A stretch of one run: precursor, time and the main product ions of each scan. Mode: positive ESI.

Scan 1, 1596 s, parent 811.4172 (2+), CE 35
strong (>30%): 737.0034 736.3176 680.4842 679.8284
medium (5-30%): 788.1194 1164.5112 722.7448 1165.5780 793.3889 1065.5302 666.5175 665.8051 801.7096 681.3708 1221.6260 1166.6077 994.4768 794.2025

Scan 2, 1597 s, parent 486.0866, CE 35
strong (>30%): 219.1300 356.8749
medium (5-30%): 348.0564 380.1291 410.9340 179.0847 202.1388 308.0720 162.0665
weak (<5%): 251.1045 468.1166 217.1824 330.1165 282.9862 350.2498 273.1535 412.1037 254.0668

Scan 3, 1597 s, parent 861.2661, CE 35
strong (>30%): 699.0632 667.1683 829.3238
medium (5-30%): 828.6207 738.2964 576.1129
weak (<5%): 546.1764 534.1863 666.5339 706.1627 739.2726 707.1716 737.5822 741.1563 681.2794

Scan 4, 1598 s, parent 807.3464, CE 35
strong (>30%): 775.2220 613.1913
medium (5-30%): 645.2236
weak (<5%): 684.1903 652.2589 757.2433 595.3355 522.1679 490.2124

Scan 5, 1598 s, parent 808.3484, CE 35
strong (>30%): 775.2194 776.2161 613.1954
medium (5-30%): 645.1614 614.2392 646.2910
weak (<5%): 652.2001 684.1630 653.2314 685.2397 522.1345 490.2430 595.1947 757.3246

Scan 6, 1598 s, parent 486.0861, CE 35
strong (>30%): 219.0665 356.8544 348.1251
medium (5-30%): 410.9262 202.0179 179.0782 380.1551 308.1077
weak (<5%): 162.0898 251.0644 217.1639 350.2779 467.9517 233.0549 272.9832 330.1219 412.0423 253.7883

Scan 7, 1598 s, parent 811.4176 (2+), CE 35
strong (>30%): 736.6010 680.0825
medium (5-30%): 788.1719 1164.5640 737.5635 722.6462 1165.5630 681.0005 666.6605 665.9176 793.2279 1221.5554 1065.4657 801.6937
weak (<5%): 794.0298 727.6567 1222.6320 1066.4615

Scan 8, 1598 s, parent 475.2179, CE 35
strong (>30%): 227.1300
medium (5-30%): 456.9541 209.1245
weak (<5%): 439.2069 431.1724 412.9038 456.2315

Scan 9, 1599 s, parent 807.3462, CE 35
strong (>30%): 775.2283 613.2099
medium (5-30%): 645.2495 684.1348 652.1743
weak (<5%): 595.2111 490.2617 627.2957 757.2428 522.2784 448.0385 644.5878

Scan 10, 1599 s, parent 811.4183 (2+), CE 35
strong (>30%): 736.5440
medium (5-30%): 680.5051 679.8342 788.1120 737.4715 1164.5640 722.6500 666.0353 793.3196 1165.5293 1221.5831 1065.5166 801.7220
weak (<5%): 789.1306 794.0283 727.5682 1222.6135 1066.5775

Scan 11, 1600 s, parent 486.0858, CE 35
strong (>30%): 219.1590 356.9364
medium (5-30%): 348.1846 380.0914 410.9908 179.0569 202.0692 308.0809
weak (<5%): 251.0333 217.0385 162.0436 468.0850 283.0612 305.1090 273.1744 254.0486 330.0829 170.0753

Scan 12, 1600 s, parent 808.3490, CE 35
strong (>30%): 775.2355 776.2003 613.1951
medium (5-30%): 614.3027 645.1652 646.2299 684.1299 652.2074
weak (<5%): 685.2830 595.2674 653.2409 490.1415 627.2264 628.3559 491.2686 596.2601 780.4194 522.3760

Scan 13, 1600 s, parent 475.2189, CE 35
strong (>30%): 227.1650
medium (5-30%): 456.9997 209.1919 431.1391
weak (<5%): 439.1140 413.0294 389.0915 429.0437 387.1583 459.2189 456.2978 191.2094

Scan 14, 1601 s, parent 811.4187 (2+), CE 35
strong (>30%): 737.1016 736.3589 680.1281 788.1985
medium (5-30%): 1164.5659 666.2109 722.7003 1165.5839 801.7542 681.1269 1065.4951 793.7114 1221.5359 727.5720 994.5181 1066.4761 723.5880 793.0240

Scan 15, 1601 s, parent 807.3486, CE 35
strong (>30%): 775.2137 613.1966
medium (5-30%): 645.1266 595.2244 627.1716 684.2087
weak (<5%): 652.2115 757.3023 448.2933 522.2048 490.1422

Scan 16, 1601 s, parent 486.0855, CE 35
strong (>30%): 219.1789 356.9142
medium (5-30%): 348.1550 380.0083 410.9403 202.0491 179.1237 308.1119 251.1765
weak (<5%): 162.0401 350.1292 217.0660 468.0543 273.2252 283.0930 330.1022 442.2313 306.2726

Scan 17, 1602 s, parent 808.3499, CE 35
strong (>30%): 776.2684 775.2487 614.1578
medium (5-30%): 613.1884 646.1406 645.1566 596.3354 653.2789 595.2594 628.3454
weak (<5%): 627.3483 652.3723 685.2028 684.1557 791.4475 780.2000 491.2931 758.3318

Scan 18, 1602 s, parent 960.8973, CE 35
strong (>30%): 879.1109 717.1953 798.0726 870.0690 685.1751 865.1071
medium (5-30%): 799.0016 701.2822 941.9838 935.4294 861.4810 920.1279 905.0284 724.4249 843.6475 578.3987 548.3947 405.0848

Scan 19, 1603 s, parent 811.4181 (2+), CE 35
strong (>30%): 736.5859 680.1181
medium (5-30%): 737.4894 1164.5254 722.7437 666.0578 788.5609 787.8621 681.0127 1165.4906 1221.6008 801.7315 793.1950 1065.4595 1066.5067 1222.6646
weak (<5%): 794.0275 1166.5887

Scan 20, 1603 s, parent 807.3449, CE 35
strong (>30%): 775.2678 613.2823
medium (5-30%): 645.1359 595.1769 627.1116 684.2336
weak (<5%): 490.1703 652.3850 522.2795 757.2405 448.1923

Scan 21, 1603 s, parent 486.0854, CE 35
strong (>30%): 219.0704 356.9909
medium (5-30%): 348.1546 410.9735 380.0690 202.1201 179.0493 308.1779 251.1145
weak (<5%): 162.0747 350.1273 468.0957 356.3286 217.0138 306.1749 442.2327 282.9722 273.0448

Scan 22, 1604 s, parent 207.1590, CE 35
strong (>30%): 151.1590 133.0256 145.1294
medium (5-30%): 191.0706 89.0224
weak (<5%): 193.0870 192.0703 175.1769 163.1772 107.0352 101.1167 189.1838

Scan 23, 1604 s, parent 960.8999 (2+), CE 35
strong (>30%): 798.1858 717.1412 717.8065 879.0726
medium (5-30%): 949.2622 1082.4331 942.4940 1074.1677 863.5641 801.0638 879.7868 1000.3987 789.1420 798.8625 858.1846 492.3563 782.2988 937.3850

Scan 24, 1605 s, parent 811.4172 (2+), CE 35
strong (>30%): 736.3769 737.0598 680.5179 679.8228
medium (5-30%): 788.1100 1164.5103 666.0574 722.6010 1165.5247 793.2302 1065.4120 1221.6301 801.7367 788.9969 1222.6200 994.4468 793.9281 728.1089

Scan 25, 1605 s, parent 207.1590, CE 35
strong (>30%): 151.0533 133.1069 145.1383
medium (5-30%): 191.0991 89.0724
weak (<5%): 192.9505 192.0701 163.0880 101.0129 119.0406 107.1074

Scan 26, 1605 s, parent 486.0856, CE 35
strong (>30%): 219.1534 356.9075
medium (5-30%): 348.0710 179.0968 380.1029 411.0025 202.0462 350.1729 308.1441 251.1807
weak (<5%): 306.2402 162.0301 442.2322 288.1174 468.1557 217.1195 399.1165 470.2352

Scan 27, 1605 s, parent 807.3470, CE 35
strong (>30%): 775.1728 613.1847
medium (5-30%): 645.2342 627.1589 684.3012 595.2016 652.1956
weak (<5%): 757.1517 567.2204 522.0626 490.2698 773.4067 492.1610 789.2678 447.9795

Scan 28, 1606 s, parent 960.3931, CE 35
strong (>30%): 942.1253 939.7395 928.3008 675.5435 878.9628 945.4145 628.3023 938.6260
medium (5-30%): 863.0603 881.0928 943.8196 777.5545 911.3900 717.3972 545.5003 933.4647 868.2050 910.3204

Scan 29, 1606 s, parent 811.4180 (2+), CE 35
strong (>30%): 736.3666 737.0908 680.4779 679.8133 788.1483
medium (5-30%): 1164.4983 1165.5045 666.0732 722.6450 793.2005 1065.5043 801.7555 1221.5939 1222.5923 1066.4940 727.5477 723.5356 681.4236

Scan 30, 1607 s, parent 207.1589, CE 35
strong (>30%): 151.0719 133.1083 145.0504
medium (5-30%): 191.0753 89.1072
weak (<5%): 193.0814 192.0984 163.1586 119.1261 189.1257

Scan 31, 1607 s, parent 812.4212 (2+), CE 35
strong (>30%): 737.5121 680.7690 736.7452
medium (5-30%): 789.0600 1166.6179 666.7623 681.5718 802.7418 723.4162 1165.6459 1223.5066 1164.7155 679.8198 728.6014 794.5407 793.7849 1066.6187 738.4800

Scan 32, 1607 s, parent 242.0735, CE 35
strong (>30%): 224.1814 206.0969 200.8371 223.2839
medium (5-30%): 229.8948 168.0517 170.2000 221.1241 195.9830 176.0343 180.1857 113.1330 197.1530 204.0326 187.1139 117.1575 156.0593 214.1926

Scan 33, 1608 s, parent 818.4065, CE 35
strong (>30%): 786.5398 680.0200 778.0804 736.2701
medium (5-30%): 736.9843 801.2171 744.6201 722.6845 666.0024 472.2287 687.8187 743.6207 571.2477 687.2148
weak (<5%): 642.3741 688.4932 727.9409 442.0219

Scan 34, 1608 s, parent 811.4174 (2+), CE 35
strong (>30%): 736.5820
medium (5-30%): 679.8398 680.5799 1164.5533 788.1105 737.3960 666.0716 722.6369 1165.5159 1065.5369 1222.5986 801.7060 1221.5333 793.6442
weak (<5%): 788.9915 728.1666 667.1183 994.4753

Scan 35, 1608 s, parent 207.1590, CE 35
strong (>30%): 151.1111 133.0087 191.0106 145.1112
medium (5-30%): 88.9905
weak (<5%): 192.8836 191.9468 189.0938 163.2045 175.1187

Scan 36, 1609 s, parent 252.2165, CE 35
strong (>30%): 207.1230
medium (5-30%): 211.0480 235.7558 243.7738 242.8929
weak (<5%): 237.0221 228.8755 224.0450 189.0520 226.1952 220.9921 201.0979 208.0198 209.0209 151.0499 219.1170

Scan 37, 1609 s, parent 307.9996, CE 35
strong (>30%): 279.9370 244.0411 265.8965
medium (5-30%): 202.0845 245.0493 174.9693 208.1577 209.0938 261.0977
weak (<5%): 267.0034 180.1720 238.0332 216.0843 222.9161 289.2243

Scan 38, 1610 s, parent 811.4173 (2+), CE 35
strong (>30%): 736.6203 680.1136
medium (5-30%): 788.0311 737.5219 1164.5493 722.7033 666.1101 1165.5476 681.0444 793.6790 1221.6133 801.7748 1065.5488
weak (<5%): 1222.6044 727.8052 1166.5447 994.5056 788.9672

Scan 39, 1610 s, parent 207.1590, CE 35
strong (>30%): 151.1272 133.1403 145.1522 190.9573
medium (5-30%): 193.0674
weak (<5%): 192.1353 101.1286 188.9868 175.2209 106.9730

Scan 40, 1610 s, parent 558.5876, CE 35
strong (>30%): 471.7393 462.3234
medium (5-30%): 546.6600 503.4308 471.0937 466.1346 509.4003 547.4300 456.4239 465.4707 463.0145
weak (<5%): 543.9991 537.3565 421.4601 497.0479 541.1876 488.8223 497.9814

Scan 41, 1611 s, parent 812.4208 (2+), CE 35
strong (>30%): 737.5259 736.8044 681.0254
medium (5-30%): 788.9891 680.2311 1166.5085 1165.5181 667.0289 723.5684 794.2048 802.6564 738.4607 1223.5664 722.8821 1066.5577 728.6354 1164.5056 1067.5291

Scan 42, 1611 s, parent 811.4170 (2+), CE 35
strong (>30%): 736.5939 680.0573
medium (5-30%): 737.4963 1164.5281 788.5818 680.9551 787.8661 1165.5146 666.5314 722.3120 1221.5930 1065.5129 665.7495 793.1780 801.7773 722.9468
weak (<5%): 1222.6616 793.9517

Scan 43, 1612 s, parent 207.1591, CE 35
strong (>30%): 151.0825 191.0294 132.9748
medium (5-30%): 145.0094 89.0550 192.0842 193.0876
weak (<5%): 100.9724 175.0596 163.0893

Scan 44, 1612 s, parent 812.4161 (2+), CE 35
strong (>30%): 737.6571 680.9883 736.7509
medium (5-30%): 789.0735 680.2595 1166.5251 794.1642 723.2026 802.6645 1165.5934 667.1638 666.2855 1223.7198 1067.4723
weak (<5%): 1164.5847 1066.6031 1167.5688 723.9437

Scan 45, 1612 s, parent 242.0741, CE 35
strong (>30%): 224.1374 203.9105 200.9928 212.1511 221.7586 225.0891 214.2011 182.0980
medium (5-30%): 198.0450 176.1015 220.7883 109.1473 209.1685 194.0838 170.1526 183.1322 167.1425 227.9855

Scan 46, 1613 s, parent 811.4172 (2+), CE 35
strong (>30%): 737.0368 736.3024 680.5394 679.8741 788.1332
medium (5-30%): 1164.4977 666.0817 722.6505 1165.5281 793.6944 1065.4265 1221.5492 801.7007 728.1597 723.5842 789.0905 738.0131 1066.4946

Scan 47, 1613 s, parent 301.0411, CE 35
strong (>30%): 210.9274 136.9731
medium (5-30%): 236.9840 226.8996 146.9646 163.0521 210.2352 179.0337 259.8420 283.3047 282.3529 242.9143 105.0878 254.9828
weak (<5%): 181.0814 264.2619 285.1761 106.9928

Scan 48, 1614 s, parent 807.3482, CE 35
strong (>30%): 775.2493 613.2045
medium (5-30%): 645.1855 652.3216
weak (<5%): 595.4134 779.6070 627.3796 757.3198 686.3766 684.2544 492.1815 660.6536 778.7219 644.5389 763.3979 706.4299 648.9942 419.3201

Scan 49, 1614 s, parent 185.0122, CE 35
strong (>30%): 144.0010 141.0084
medium (5-30%): 167.0847 143.0933 157.1100 177.1445 164.1901 156.2013 122.9749 112.9590 71.0420 140.0151
weak (<5%): 94.9067 110.9930 161.8073 138.1668 149.0508 142.0221

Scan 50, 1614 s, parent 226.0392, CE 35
strong (>30%): 210.0564
medium (5-30%): 209.1343 212.0869
weak (<5%): 208.1097 184.9680 180.0685 210.9869 205.1754 167.1213

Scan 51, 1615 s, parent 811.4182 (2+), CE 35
strong (>30%): 736.5605 680.0637
medium (5-30%): 737.4572 1164.5406 788.6124 787.9005 1165.4742 723.1448 681.0618 1065.4883 722.3804 793.3361 666.5896 801.6639 1221.5724 665.8288 727.7039
weak (<5%): 1222.6021

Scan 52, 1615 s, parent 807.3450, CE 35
strong (>30%): 775.2937 645.1516 613.2236
medium (5-30%): 492.3091 789.3971 779.3312 595.4539 627.1258 795.1361
weak (<5%): 747.9172 720.9968 630.1395 725.2614 643.8838 757.6880 684.5118 652.1508 686.2180

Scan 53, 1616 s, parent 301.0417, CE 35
strong (>30%): 137.0356 236.8859 162.9079 147.0450
medium (5-30%): 226.9397 178.9796 242.9409 236.0621 105.0439
weak (<5%): 259.8682 283.1929 168.9857 107.0385 145.1342 153.0070 181.0827 89.0168 255.0302

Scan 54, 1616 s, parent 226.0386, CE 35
strong (>30%): 210.0631
medium (5-30%): 209.2018 212.0812 208.1808
weak (<5%): 184.8661 211.0614 168.1687 167.1177

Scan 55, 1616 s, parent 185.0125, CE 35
strong (>30%): 143.9396 141.0287
medium (5-30%): 177.1777 167.1648 123.0299 157.1307 164.0401 143.0533 111.0589 156.1680 113.0572
weak (<5%): 95.0847 149.1060 161.8867 138.0575 139.0860 125.1542 168.1750

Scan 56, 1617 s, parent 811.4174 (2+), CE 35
strong (>30%): 736.5921 680.1069
medium (5-30%): 788.1566 1164.5466 737.5293 722.6425 1165.5359 665.8461 666.5402 793.5869 801.8666 681.0372 1065.4669 1221.6748
weak (<5%): 994.4746 728.0666 1222.6030 1066.5066

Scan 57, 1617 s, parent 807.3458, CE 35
strong (>30%): 645.2786 775.1472
medium (5-30%): 613.1606 523.4628 492.4554 524.3008 774.5195 761.3513 767.8900
weak (<5%): 522.1027 757.2734 595.3221 652.0331 763.4999 627.4146 685.3994 684.4317 491.5330

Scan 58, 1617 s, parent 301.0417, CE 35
strong (>30%): 210.9497 137.1095 236.7422
medium (5-30%): 162.9258 147.0611 227.0032 210.1477 179.0260
weak (<5%): 283.0972 104.9399 243.0049 259.8308 255.0456 282.1978 169.1115 285.1210 107.0064 153.0602

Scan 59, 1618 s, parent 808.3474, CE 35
strong (>30%): 646.1472 776.1149 780.3790 645.2671 580.2613
medium (5-30%): 614.3530 791.4103 775.4367 613.5223 524.2434 653.1694 715.5246 762.2783 492.2846 525.1012 763.0914 654.2033 788.6597

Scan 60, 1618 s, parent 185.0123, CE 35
strong (>30%): 143.9308 140.9850
medium (5-30%): 176.8305 167.0979 157.1467 112.9363 156.1321 164.0862 122.9570 139.1679
weak (<5%): 141.9963 71.0478 111.1378 140.0080 149.1546 125.1197 161.9108 138.1728

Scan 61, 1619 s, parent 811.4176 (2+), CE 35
strong (>30%): 736.5872 680.0961
medium (5-30%): 737.5351 1164.5405 666.0515 788.6046 787.8609 1165.5334 723.0516 722.3768 681.0964 801.7589 793.1514 1221.5624 1065.4749 727.7109
weak (<5%): 1066.5259 1222.6157

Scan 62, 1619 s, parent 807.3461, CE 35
strong (>30%): 645.1270
medium (5-30%): 775.3764 613.3087 523.2636 774.7116 685.1708
weak (<5%): 524.1824 757.2352 492.2526 695.2840 761.1462 653.4330 553.4883 654.4243 645.7766 595.4793 638.9975 721.0189

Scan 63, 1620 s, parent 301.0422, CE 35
strong (>30%): 211.0017 137.0108
medium (5-30%): 147.1004 163.0693 179.0736 227.0222
weak (<5%): 104.9989 169.0260 242.9296 282.7688 107.0311 259.8621 255.0268 153.0304

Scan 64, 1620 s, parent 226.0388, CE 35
strong (>30%): 210.0150
medium (5-30%): 209.2048 208.2036 211.9824
weak (<5%): 180.0359 211.2330 185.0487 183.8966

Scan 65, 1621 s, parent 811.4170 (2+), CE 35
strong (>30%): 736.5649
medium (5-30%): 680.4919 679.8184 737.5057 1164.5780 788.1096 722.6362 666.0494 1165.5697 1065.4917 1221.5845 793.2162 794.1246 789.1100
weak (<5%): 1066.5181 1222.5927 994.5566 1166.6846

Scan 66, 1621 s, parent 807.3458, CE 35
strong (>30%): 645.1563 775.1694
medium (5-30%): 613.2786 524.2249 492.1003 523.3189 686.2579 685.2385
weak (<5%): 790.8121 757.3643 756.4598 761.1232 337.8874 490.0931 653.3705 581.4344 461.4005 783.3821

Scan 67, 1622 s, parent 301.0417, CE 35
strong (>30%): 210.9830 137.0159
medium (5-30%): 163.0302 147.0445 236.9396 178.9453 283.2293 259.8367 226.9337 242.9769
weak (<5%): 273.2315 284.3444 285.1264 269.1063 151.0175 104.9734 245.1100 255.0099

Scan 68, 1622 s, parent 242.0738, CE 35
strong (>30%): 224.2688 233.0002 200.8181 206.0115 203.9766
medium (5-30%): 222.1510 196.1551 169.0004 219.1846 214.0476 178.0854 116.1313 184.1489 182.9344 209.0751 170.0323 137.9936 165.8801

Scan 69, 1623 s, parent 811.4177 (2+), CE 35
strong (>30%): 736.5971 680.0995
medium (5-30%): 788.1573 1164.5549 737.4846 666.0746 722.6680 1165.5513 681.0265 1065.4922 793.1425 1221.5261 801.7397
weak (<5%): 1066.4371 789.1099 1222.6281 793.8957 994.4533

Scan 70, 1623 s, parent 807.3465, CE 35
strong (>30%): 645.1383 775.2637
medium (5-30%): 613.2313 524.2399 523.3262 491.9966 685.2283
weak (<5%): 684.3276 653.3334 761.2690 789.3498 686.3435 665.3207 645.7845 757.2270 654.2285 490.2047 594.6223

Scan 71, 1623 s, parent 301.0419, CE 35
strong (>30%): 210.8468 137.0739 259.9532
medium (5-30%): 283.1610 255.0561 147.0482 163.0079 243.2069 282.1967 179.0242 245.0311 185.1080 239.1228 284.7392 258.1140 183.1674
weak (<5%): 272.6969 247.2462

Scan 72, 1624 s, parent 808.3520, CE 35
strong (>30%): 646.2757 645.3259 780.4822 776.2657
medium (5-30%): 775.2438 524.2867 790.2861 680.3401 525.3592 791.3596 492.3682 697.4215 749.6575 628.3191 580.2133 587.7155 682.2819 764.3181

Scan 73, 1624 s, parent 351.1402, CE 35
strong (>30%): 334.8847 332.3743 333.3830 327.8014 306.8894 336.0226 323.0426
medium (5-30%): 325.7641 314.2014 341.8922 324.1075 291.3369 337.1879 223.0403 329.2415 155.1590 342.7109 281.2957

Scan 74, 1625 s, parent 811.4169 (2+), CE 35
strong (>30%): 736.9761 736.3394 679.8460 680.5143 788.1819
medium (5-30%): 1164.5460 666.0765 722.6608 1165.5563 1065.5103 793.6339 1221.5551 801.7568 1222.6075 727.6088 994.3983 789.0130 1066.4637

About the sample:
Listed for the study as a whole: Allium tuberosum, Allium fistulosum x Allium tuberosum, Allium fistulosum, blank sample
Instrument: LTQ-FT (Thermo Fisher Scientific)
This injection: organism: Allium fistulosum x Allium tuberosum; cultivar: Nakamidori; tissue: leaf
Study: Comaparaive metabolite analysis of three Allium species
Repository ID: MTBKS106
